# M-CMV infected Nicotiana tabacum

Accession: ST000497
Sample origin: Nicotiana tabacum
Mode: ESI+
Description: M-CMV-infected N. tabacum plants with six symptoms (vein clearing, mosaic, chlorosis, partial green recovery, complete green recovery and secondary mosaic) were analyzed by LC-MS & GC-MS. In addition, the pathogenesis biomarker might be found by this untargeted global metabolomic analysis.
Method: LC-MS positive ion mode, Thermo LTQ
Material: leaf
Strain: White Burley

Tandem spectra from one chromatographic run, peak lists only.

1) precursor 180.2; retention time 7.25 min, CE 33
122.9 3
132.1 10
133.0 75
134.0 100
135.1 27
136.1 3
151.0 5
152.1 3
161.0 12
162.1 20
162.9 84
180.1 3

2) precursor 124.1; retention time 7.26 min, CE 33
67.9 7
94.9 2
105.9 3
106.8 100
124.0 57

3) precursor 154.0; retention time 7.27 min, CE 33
107.0 3
109.0 3
120.9 3
125.0 5
125.9 3
134.9 13
135.9 100
137.0 3
153.9 3

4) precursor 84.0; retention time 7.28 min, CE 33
83.9 100

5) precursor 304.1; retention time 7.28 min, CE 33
199.1 19
285.2 2
286.3 29
287.0 100

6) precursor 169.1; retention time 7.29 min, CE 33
122.0 4
122.9 5
140.0 8
141.1 100
150.0 10
151.0 30
152.0 10

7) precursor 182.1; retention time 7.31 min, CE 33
104.9 3
133.1 48
134.1 100
135.0 41
136.1 6
161.0 2
162.0 3
163.2 12
163.9 26
165.1 5

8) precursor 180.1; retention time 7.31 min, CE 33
123.1 3
131.8 9
133.0 75
133.9 100
135.0 22
136.0 2
145.1 2
151.1 5
152.0 3
160.9 10
161.9 19
163.0 70
180.1 3

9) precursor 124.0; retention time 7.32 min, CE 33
67.8 6
78.9 3
95.0 3
106.1 7
106.9 100
124.0 70

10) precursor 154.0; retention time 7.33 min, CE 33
106.9 4
109.0 3
121.0 4
124.9 5
125.8 2
135.0 14
135.8 100
137.1 3
153.9 3

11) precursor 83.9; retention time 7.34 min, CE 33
83.1 3
83.9 100

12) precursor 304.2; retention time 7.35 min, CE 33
111.0 2
199.0 23
286.4 39
287.0 100

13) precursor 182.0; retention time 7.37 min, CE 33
133.0 46
134.1 100
135.0 40
136.1 5
161.0 2
162.0 3
163.1 8
163.9 23
164.9 3

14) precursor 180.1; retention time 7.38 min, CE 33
123.0 4
132.0 11
133.1 71
134.0 82
135.0 24
148.1 2
151.0 6
152.0 4
161.0 16
162.1 24
163.1 100
179.9 4

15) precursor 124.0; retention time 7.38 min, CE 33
67.9 6
78.9 2
94.9 3
105.9 5
106.8 100
124.0 69

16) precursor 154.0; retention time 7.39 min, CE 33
95.0 2
107.0 4
109.0 4
120.9 2
124.9 4
125.9 3
135.1 19
135.9 100
137.0 3
153.9 4

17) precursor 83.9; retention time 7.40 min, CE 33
83.9 100

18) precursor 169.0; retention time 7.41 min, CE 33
122.0 6
122.9 5
140.2 10
141.0 100
150.0 12
151.0 36
151.9 11

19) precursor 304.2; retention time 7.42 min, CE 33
199.1 17
285.9 7
286.9 100

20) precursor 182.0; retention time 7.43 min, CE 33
133.0 47
134.0 100
135.0 38
136.1 6
161.9 3
163.2 7
164.0 20
165.1 3

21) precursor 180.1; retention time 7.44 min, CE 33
122.9 6
132.0 11
133.0 70
134.0 75
135.0 22
136.0 2
150.9 6
152.0 3
161.1 14
162.0 19
163.0 100
180.1 3

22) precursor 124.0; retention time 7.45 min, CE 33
67.8 7
78.9 3
95.0 4
106.2 8
107.0 100
124.0 69

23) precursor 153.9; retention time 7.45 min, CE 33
94.9 2
106.9 4
109.0 3
121.0 3
125.1 5
135.1 22
135.7 100
136.8 4
153.9 4

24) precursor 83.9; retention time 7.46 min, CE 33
83.1 3
83.9 100

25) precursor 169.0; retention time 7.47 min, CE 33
122.0 6
122.9 5
140.1 8
141.0 100
149.9 14
151.0 35
152.0 12

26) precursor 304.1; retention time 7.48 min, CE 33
199.1 16
285.0 2
286.3 17
286.9 100

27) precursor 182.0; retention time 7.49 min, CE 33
133.0 50
134.0 100
135.1 39
136.1 6
162.1 3
163.1 6
164.0 27
165.1 4

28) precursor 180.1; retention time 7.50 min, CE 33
123.1 4
132.0 12
133.0 80
133.9 100
135.1 30
136.0 3
151.0 6
152.1 4
161.1 14
162.0 16
163.1 84
180.1 3
